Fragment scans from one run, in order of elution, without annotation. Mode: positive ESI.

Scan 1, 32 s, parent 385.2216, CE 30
88.112:79 97.064:65 109.066:50 123.041:100 161.153:42

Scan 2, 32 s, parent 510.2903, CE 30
86.105:90 117.045:96 202.774:91 204.079:100

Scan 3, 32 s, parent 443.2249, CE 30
59.060:100 88.112:73 123.042:89

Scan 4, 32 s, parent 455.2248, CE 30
53.240:98 59.060:97 79.530:90 88.112:99 108.321:93 203.719:100 312.914:89

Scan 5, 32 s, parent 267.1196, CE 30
86.033:58 123.080:65 169.086:100 267.121:85

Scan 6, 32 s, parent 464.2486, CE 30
53.053:100 53.971:94 74.975:84 101.060:96 136.942:84 148.136:88 149.952:85 211.059:93 302.697:96 363.402:88

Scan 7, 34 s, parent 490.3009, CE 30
88.112:100 99.044:66 302.137:51 440.760:39

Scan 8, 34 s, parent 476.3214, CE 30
59.060:75 88.112:100 169.084:62 235.229:57

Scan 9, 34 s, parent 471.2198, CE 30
59.060:94 79.009:100 84.099:80 178.231:91 290.138:89 323.098:99

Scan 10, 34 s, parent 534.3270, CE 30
88.112:100 97.885:75 99.044:93 123.080:65 133.867:59 516.093:63

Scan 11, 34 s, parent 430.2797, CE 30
55.369:40 61.883:43 72.265:36 87.560:50 88.112:100 88.570:49 154.681:45 157.566:42

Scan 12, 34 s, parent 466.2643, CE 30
74.741:98 104.502:100 214.923:92

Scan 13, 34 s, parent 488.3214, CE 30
59.060:82 67.043:61 88.112:100 317.897:55 479.369:62

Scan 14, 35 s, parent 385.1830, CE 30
73.054:58 97.065:100 123.042:95 350.801:78

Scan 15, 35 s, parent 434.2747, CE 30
55.510:38 88.112:100 99.044:61 123.196:39 169.086:48

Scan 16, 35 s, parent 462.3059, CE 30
88.112:100 97.065:44 151.973:34 258.242:32

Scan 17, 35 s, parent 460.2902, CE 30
65.775:40 88.112:100 89.842:38 196.305:36 262.130:38

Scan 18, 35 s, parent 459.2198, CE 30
59.061:100 107.910:83 161.975:79 199.185:82 362.419:93

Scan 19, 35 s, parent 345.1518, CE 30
59.061:74 88.112:90 90.959:90 123.041:100 169.086:88

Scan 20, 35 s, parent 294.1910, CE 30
55.350:98 65.226:95 80.188:84 80.453:94 104.348:87 123.081:94 124.766:100 165.881:91 228.662:98

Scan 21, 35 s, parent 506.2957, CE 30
60.042:32 87.901:27 88.112:100 97.064:38 99.044:57 163.184:30

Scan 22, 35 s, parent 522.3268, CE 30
66.635:100 84.507:93 114.738:86 145.465:88

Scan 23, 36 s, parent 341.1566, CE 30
57.503:70 63.254:54 70.119:52 91.354:62 97.065:70 123.452:63 144.819:53 226.415:62 341.155:100

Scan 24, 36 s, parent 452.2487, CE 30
60.037:77 101.059:100 123.080:90 274.045:78

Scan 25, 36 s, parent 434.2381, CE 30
74.096:59 88.112:100 97.064:55 110.001:43 306.079:41

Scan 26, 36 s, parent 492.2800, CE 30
88.112:100 97.065:87 99.044:69 115.076:57 337.751:46 355.908:51 363.173:62

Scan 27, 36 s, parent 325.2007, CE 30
66.219:100

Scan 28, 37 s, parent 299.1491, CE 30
113.061:58 136.062:100 137.065:87 158.452:59 197.590:62

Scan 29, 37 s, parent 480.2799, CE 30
51.898:100 115.911:79 121.951:79 141.177:90 199.005:81 272.093:82 349.831:83 361.245:80 366.325:80 461.764:79

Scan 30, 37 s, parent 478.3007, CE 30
88.112:72 99.044:100 135.118:46 157.086:50 215.854:52 299.858:53 388.277:51

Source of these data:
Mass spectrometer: Thermo Orbitrap ID-X Tribrid
Study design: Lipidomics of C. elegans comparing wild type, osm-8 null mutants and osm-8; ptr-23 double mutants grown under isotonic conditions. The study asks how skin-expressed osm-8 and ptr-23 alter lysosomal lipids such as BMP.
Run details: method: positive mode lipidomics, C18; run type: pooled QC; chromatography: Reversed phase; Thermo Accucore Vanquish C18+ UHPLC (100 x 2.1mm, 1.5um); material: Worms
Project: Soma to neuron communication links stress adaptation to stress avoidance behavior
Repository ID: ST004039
